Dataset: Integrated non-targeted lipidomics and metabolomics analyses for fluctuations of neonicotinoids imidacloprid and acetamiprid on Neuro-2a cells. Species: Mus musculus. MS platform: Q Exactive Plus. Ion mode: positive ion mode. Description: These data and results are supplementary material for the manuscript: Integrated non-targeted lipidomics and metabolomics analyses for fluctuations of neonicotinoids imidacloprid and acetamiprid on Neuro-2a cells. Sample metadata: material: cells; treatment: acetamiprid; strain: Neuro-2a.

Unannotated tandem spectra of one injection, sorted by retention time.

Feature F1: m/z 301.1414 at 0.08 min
mz,intensity
276.8995,999
301.1414,912
219.9488,375
278.8207,267
272.9445,197
224.8995,194
253.8814,193
196.9333,169
149.9406,168
159.9697,141
245.0791,83
253.0743,76
131.9744,74
284.0299,72

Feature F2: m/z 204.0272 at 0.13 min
mz,intensity
149.0236,999
181.0111,551
57.0708,151
182.9905,84
195.0269,53
204.0274,47
60.0453,47
182.0123,33
114.0552,32
181.9511,31
126.0555,26
146.9614,23
171.0266,21

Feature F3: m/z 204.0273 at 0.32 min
mz,intensity
149.0236,999
181.0111,559
57.0708,146
182.9904,85
195.0269,55
204.0275,50
60.0453,43
182.0117,38
171.0265,24
181.9509,22
114.0554,22
126.0554,20
146.9614,20
167.0342,20

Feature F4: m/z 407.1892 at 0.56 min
mz,intensity
90.9773,999
263.1468,385
407.1904,217
204.9575,213
135.0031,199
158.9644,182
246.1211,105
365.1687,85
390.1617,77
221.1256,74
69.0036,71
264.1497,54
98.1063,24
272.9451,24

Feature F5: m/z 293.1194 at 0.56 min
mz,intensity
90.9773,999
158.9644,313
156.9487,234
176.0920,62
263.1465,47
62.9826,47
86.0608,42
191.0773,35
248.0983,33
246.1207,22

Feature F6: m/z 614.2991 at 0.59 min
mz,intensity
263.1468,999
582.2745,620
80.9486,520
196.8654,416
254.8242,300
256.8212,283
246.1203,214
176.0923,187
198.8627,179
206.8947,141
583.2755,140
407.1898,140
302.8297,129
138.9066,123

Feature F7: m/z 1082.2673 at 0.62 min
mz,intensity
430.6977,999
256.8212,949
80.9486,862
432.6946,783
254.8241,701
283.0703,659
372.7387,626
488.6567,495
258.8183,473
490.6535,447
96.9224,440
374.7353,430
434.6916,400
314.7798,380

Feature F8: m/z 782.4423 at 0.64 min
mz,intensity
256.8212,999
80.9486,771
254.8242,603
198.8626,409
258.8183,407
196.8656,366
314.7799,269
82.9456,248
372.7390,218
374.7357,184
316.7768,148
312.7827,113
432.6942,104
138.9068,93

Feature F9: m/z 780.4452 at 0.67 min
mz,intensity
256.8214,999
254.8244,981
80.9486,729
196.8656,498
198.8627,350
314.7800,308
372.7390,268
258.8185,237
312.7829,214
82.9456,169
430.6975,139
370.7419,127
374.7361,112
316.7776,88

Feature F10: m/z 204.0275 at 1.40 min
mz,intensity
149.0237,999
181.0112,299
57.0708,157
179.9915,58
198.0027,54
182.9906,47
176.9743,44
60.0453,42
186.9584,30
126.0553,30
204.0276,29
195.0269,28
114.0555,26

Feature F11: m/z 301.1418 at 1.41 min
mz,intensity
276.8999,999
301.1414,689
278.8983,111
263.1472,111
219.9482,109
98.1059,98
282.0497,80
254.0379,78
290.9145,52
112.0999,51
274.9336,49
196.9331,44
245.0799,42
290.0579,35

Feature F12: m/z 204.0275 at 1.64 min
mz,intensity
149.0237,999
181.0112,431
57.0708,150
86.0972,98
182.9904,63
60.0453,45
179.9919,44
195.0272,41
176.9739,40
204.0269,38
198.0032,37
182.0115,30
181.9513,23
126.0556,22

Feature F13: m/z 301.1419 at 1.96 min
mz,intensity
276.8998,999
301.1415,678
219.9492,148
282.0529,100
245.0794,96
278.9011,94
98.1042,61
274.9329,55
224.8990,53
290.9156,52
263.1452,51
271.0867,50
272.9444,50
196.9335,49

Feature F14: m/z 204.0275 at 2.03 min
mz,intensity
149.0237,999
181.0112,429
57.0708,158
182.9905,62
60.0453,46
195.0270,42
179.9919,36
204.0272,36
176.9738,33
198.0040,33
114.0554,29
182.0119,28
86.0972,26
126.0555,25

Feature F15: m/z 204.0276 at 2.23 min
mz,intensity
149.0237,999
181.0112,705
57.0708,159
182.9906,119
195.0271,72
204.0275,68
179.9917,54
60.0454,46
198.0034,41
182.0122,40
114.0554,26
181.9510,26
171.0272,24
126.0555,23

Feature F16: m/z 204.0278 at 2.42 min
mz,intensity
181.0112,999
149.0237,480
182.9906,152
204.0273,122
195.0270,107
57.0708,70
182.0122,67
179.9913,50
198.0025,44
171.0269,38
132.1023,32
86.0972,31

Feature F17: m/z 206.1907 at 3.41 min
mz,intensity
206.1906,999
149.0236,984
57.0708,192
133.9750,158
115.9645,134
150.0269,93
116.0533,88
156.9908,75
147.1169,65
121.1015,47
161.1329,44
145.0498,42
119.0860,40
133.1015,40

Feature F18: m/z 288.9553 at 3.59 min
mz,intensity
98.9848,999
125.0002,911
162.9738,808
64.9975,664
160.9768,489
224.9662,390
63.0005,362
226.9633,201
288.9557,85
225.9697,69
126.0036,67
161.9802,66
64.0039,43
188.9893,42

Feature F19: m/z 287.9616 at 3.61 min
mz,intensity
98.9848,999
125.0003,947
160.9769,751
63.0005,560
162.9738,496
64.9975,423
224.9663,414
222.9694,151
186.9925,38
226.9633,37
188.9899,26
98.1079,26

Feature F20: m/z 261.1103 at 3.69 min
mz,intensity
199.1698,999
200.1733,136
261.1106,80
214.9854,31
95.0863,21

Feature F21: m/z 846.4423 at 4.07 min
mz,intensity
119.0859,999
135.0804,283
98.1085,221
437.1944,44
120.0892,43
281.1375,33
799.0283,32
581.0632,31
97.0498,31
459.3594,31
231.2631,30
139.8492,29
127.0383,28
137.0847,28

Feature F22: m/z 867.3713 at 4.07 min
mz,intensity
453.1682,999
437.1963,242
454.1704,128
357.1492,104
98.1055,95
454.1123,83
193.9701,75
837.2956,74
787.2065,71
128.0017,63
69.9079,58
183.7761,56
139.1644,55
113.1442,54

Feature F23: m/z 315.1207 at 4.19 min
mz,intensity
255.2325,999
315.1209,859
297.2987,57
58.0661,55
72.0817,37
95.0862,36
259.0580,33
70.0409,30
109.1017,27
88.0765,22
296.2958,21
57.0709,20

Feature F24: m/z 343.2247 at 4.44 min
mz,intensity
343.2251,999
283.2640,233
184.0739,83
264.2690,44
297.2988,36
271.2038,14
72.0816,13
279.2320,12
299.2352,11
109.1016,11
95.0860,11
286.3110,11
86.0971,10
83.0861,9

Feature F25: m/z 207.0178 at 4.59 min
mz,intensity
133.9750,999
115.9645,970
156.9909,550
184.0020,248
207.0179,91
129.9801,85
165.9913,72
147.9906,51
150.0269,48
95.0862,33
149.0237,33
171.0065,31
138.9803,31
134.9711,30

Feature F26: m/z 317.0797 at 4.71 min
mz,intensity
219.9906,999
238.0012,813
276.0534,523
214.9853,458
271.0480,400
196.9747,286
253.0374,275
294.0639,265
261.0173,204
131.0004,121
317.0813,88
220.9935,73
239.0045,73
277.0559,68

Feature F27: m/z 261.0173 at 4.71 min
mz,intensity
214.9853,999
219.9907,753
238.0013,645
196.9748,569
261.0175,126
215.9881,76
129.0187,73
220.9937,69
239.0045,63
130.0221,54
194.0114,40
197.9767,37
229.0007,26
184.1001,25

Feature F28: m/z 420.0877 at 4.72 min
mz,intensity
292.0403,999
253.9882,615
235.9776,463
310.0508,440
315.0563,219
293.0430,208
236.9836,118
105.0340,99
266.2852,97
258.9937,96
307.9622,86
254.9892,80
149.0237,77
277.0038,75

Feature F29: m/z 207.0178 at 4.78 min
mz,intensity
115.9645,999
133.9750,954
156.9909,487
150.0270,368
184.0020,240
149.0236,189
207.0179,89
129.9801,85
165.9913,65
147.9905,45
151.0285,41
95.0861,37
134.9713,32
138.9805,30

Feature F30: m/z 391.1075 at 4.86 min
mz,intensity
149.0237,999
71.0864,122
167.0342,89
57.0708,81
150.0271,52
298.3388,36
91.0549,28
190.0503,28
92.0582,26

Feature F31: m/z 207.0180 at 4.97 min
mz,intensity
115.9645,999
133.9749,911
156.9909,437
184.0019,231
150.0269,79
129.9800,77
207.0177,70
165.9911,63
149.0236,42
147.9905,40
134.9712,32
138.9803,29
171.0065,22

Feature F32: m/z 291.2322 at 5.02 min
mz,intensity
291.2312,999
165.1278,970
109.0654,558
235.1698,364
81.0707,281
95.0862,247
91.0549,200
109.1017,196
107.0861,181
123.1173,159
71.0864,137
121.1018,129
93.0706,128
99.0811,107

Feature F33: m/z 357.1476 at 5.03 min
mz,intensity
296.2953,999
297.2986,147
357.1476,121
133.9750,53
115.9646,45
156.9911,32

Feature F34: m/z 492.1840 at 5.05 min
mz,intensity
446.1515,999
428.1413,888
451.1566,713
334.8077,616
269.1362,586
423.1363,496
246.0927,394
247.0996,375
357.8242,369
232.0765,342
422.8047,342
316.7970,302
424.8028,287
233.0831,268

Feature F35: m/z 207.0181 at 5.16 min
mz,intensity
115.9646,999
133.9750,944
156.9910,457
184.0021,242
207.0179,81
129.9802,79
150.0271,62
165.9914,62
147.9906,46
149.0237,35
138.9803,32
134.9712,31
171.0066,24

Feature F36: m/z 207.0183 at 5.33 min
mz,intensity
115.9646,999
133.9751,944
156.9910,455
184.0021,238
207.0180,77
129.9802,74
165.9913,60
150.0272,56
147.9906,38
134.9714,32
138.9804,29
149.0238,28
165.1138,27
171.0066,24

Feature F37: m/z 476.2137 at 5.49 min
mz,intensity
321.2217,999
265.1591,502
412.1706,365
356.1071,317
322.2259,195
379.1251,159
426.1468,155
435.1866,134
307.1096,102
370.0859,100
266.1621,99
80.9487,98
286.0294,94
397.1451,87

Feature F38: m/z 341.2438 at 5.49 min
mz,intensity
177.1279,999
164.1200,761
284.1757,358
149.0965,353
161.0965,309
178.1313,146
121.0653,107
165.1234,94
228.1148,90
296.2954,88
269.1548,76
283.1700,73
285.1796,66
176.1201,53

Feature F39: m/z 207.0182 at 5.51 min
mz,intensity
115.9646,999
133.9750,891
156.9910,422
184.0020,237
207.0179,74
129.9801,69
165.9913,59
150.0271,54
147.9906,37
165.1139,36
134.9729,30
138.9803,28
149.0237,26
148.0871,24

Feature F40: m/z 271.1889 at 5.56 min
mz,intensity
271.1880,999
147.0807,15
95.0861,14
254.2480,13
109.1019,13
57.0708,10
83.0861,10
81.0707,10
158.1541,10
123.1171,9
230.1425,8
229.1589,8
71.0863,8
97.1016,8

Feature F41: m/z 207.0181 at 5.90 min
mz,intensity
115.9646,999
133.9750,786
156.9910,312
184.0020,229
129.9801,59
165.9912,58
165.1138,52
207.0180,52
150.0270,47
148.0869,42
150.1027,32
173.1330,32
138.9804,30
124.0874,30

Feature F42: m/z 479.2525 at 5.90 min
mz,intensity
405.2156,999
313.2743,465
166.9855,333
406.2167,269
209.0839,258
446.2423,215
223.0118,156
331.1785,149
314.1755,143
233.0322,139
190.0013,135
208.9964,135
191.0218,125
177.0061,115

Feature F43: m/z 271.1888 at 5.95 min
mz,intensity
271.1884,999
158.1544,19
57.0708,14
109.1020,14
254.2486,14
81.0708,14
95.0863,13
229.1234,12
102.0919,11
83.0863,11
110.0719,10
230.1438,10
189.1141,10
71.0864,9

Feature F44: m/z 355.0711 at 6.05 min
mz,intensity
91.0581,999
285.0103,533
114.0739,509
308.9008,248
303.0209,212
268.9791,136
286.0107,108
355.0712,99
73.0476,87
105.0737,76
309.9010,63
99.0925,47
326.9109,46
133.9749,44

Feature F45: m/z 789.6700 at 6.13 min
mz,intensity
184.0739,999
360.3245,327
406.3303,251
185.0774,104
86.0973,59
361.3281,51
407.3334,42
186.0784,40
95.0864,27
125.0004,26
89.0606,23
73.0293,21

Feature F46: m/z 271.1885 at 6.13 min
mz,intensity
271.1887,999
57.0708,17
71.0864,14
230.1424,14
229.1208,11
109.1017,11
69.0293,10
136.0874,10
188.0937,10
88.0765,10
187.0986,9
158.1545,9
110.0719,9
254.2491,9

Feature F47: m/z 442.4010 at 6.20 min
mz,intensity
59.0613,999
60.0565,293
58.0661,115
315.1213,91
80.9485,90
165.0909,74
167.1046,56
190.0172,51
101.0603,51
95.0862,49
89.0604,49
129.0551,46
71.0864,45
60.0817,41

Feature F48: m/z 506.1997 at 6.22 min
mz,intensity
123.0246,999
442.1559,336
460.1675,316
465.1724,285
437.1518,239
260.1080,174
411.1034,165
80.9487,140
261.1143,137
246.0914,117
184.8898,112
232.0761,96
506.1996,96
371.1652,95

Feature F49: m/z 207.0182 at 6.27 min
mz,intensity
115.9646,999
133.9751,766
156.9910,295
184.0021,202
165.9913,59
129.9801,53
207.0179,51
165.1138,40
134.9715,30
150.0271,29
147.9906,26
138.9805,25
148.0870,23
142.9753,21

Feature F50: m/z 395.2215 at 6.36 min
mz,intensity
189.0061,999
177.0061,813
173.0112,679
203.0217,499
191.0219,489
331.1781,421
174.9905,412
187.0270,411
200.0221,409
212.0220,376
209.0839,346
349.1891,337
214.0377,287
195.0681,240

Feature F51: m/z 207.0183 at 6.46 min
mz,intensity
115.9646,999
133.9750,677
156.9910,234
184.0020,203
165.9914,58
129.9802,43
207.0180,40
165.1137,38
138.9804,25
134.9713,24
148.0871,23
150.1029,22
124.0874,21
147.9906,20

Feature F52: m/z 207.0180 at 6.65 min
mz,intensity
115.9646,999
133.9750,558
184.0020,188
156.9910,166
165.9913,55
165.1138,40
129.9801,34
207.0179,29
148.0871,28
124.0874,25
150.1028,24
138.9805,23
189.1142,23
164.1186,22

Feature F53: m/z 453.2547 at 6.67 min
mz,intensity
336.8033,999
359.8192,503
318.7924,408
186.9477,355
151.9770,270
357.2092,223
55.9354,188
90.9484,166
108.9588,163
325.8101,150
226.8939,148
285.8159,140
381.8013,133
308.8090,126

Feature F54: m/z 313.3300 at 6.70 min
mz,intensity
313.3298,999
256.2640,702
257.2676,128
57.0708,43
72.0452,31
88.0763,26
74.0973,24

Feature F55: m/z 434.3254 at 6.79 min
mz,intensity
388.3198,999
434.3265,390
389.3226,223
98.1071,72
251.0473,65
90.9775,46
80.9487,45

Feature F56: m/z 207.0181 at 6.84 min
mz,intensity
115.9646,999
133.9751,527
184.0021,175
156.9911,152
165.9914,49
165.1137,41
148.0871,31
129.9802,29
150.1029,28
112.0875,27
207.0181,27
124.0875,26
189.1142,26
164.1183,23

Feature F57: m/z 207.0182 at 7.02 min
mz,intensity
115.9645,999
133.9749,517
184.0019,175
156.9909,154
165.9913,57
165.1136,37
129.9801,30
207.0181,28
148.0870,24
138.9803,24
189.1141,21
124.0874,21

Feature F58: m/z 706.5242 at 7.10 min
mz,intensity
184.0739,999
589.4822,274
140.0323,113
590.4852,70
409.2570,61
549.4911,52
185.0770,50
86.0973,49
571.4710,44
371.1619,39
313.2747,35
80.9486,34
311.2587,33
95.0861,28

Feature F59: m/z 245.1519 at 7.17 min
mz,intensity
245.1518,999
136.0872,426
202.1094,422
204.1250,416
163.0981,394
162.1027,385
110.0719,362
203.1296,356
187.0982,345
161.0824,334
109.0767,321
148.0872,287
228.1255,277
122.0718,263

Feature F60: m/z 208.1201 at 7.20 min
mz,intensity
115.9646,999
133.9750,603
117.9599,411
135.9704,250
156.9910,202
184.0020,167
158.9863,82
185.9973,75
165.9913,46
150.1028,41
129.9801,36
165.1134,33
163.0981,30
111.0922,30
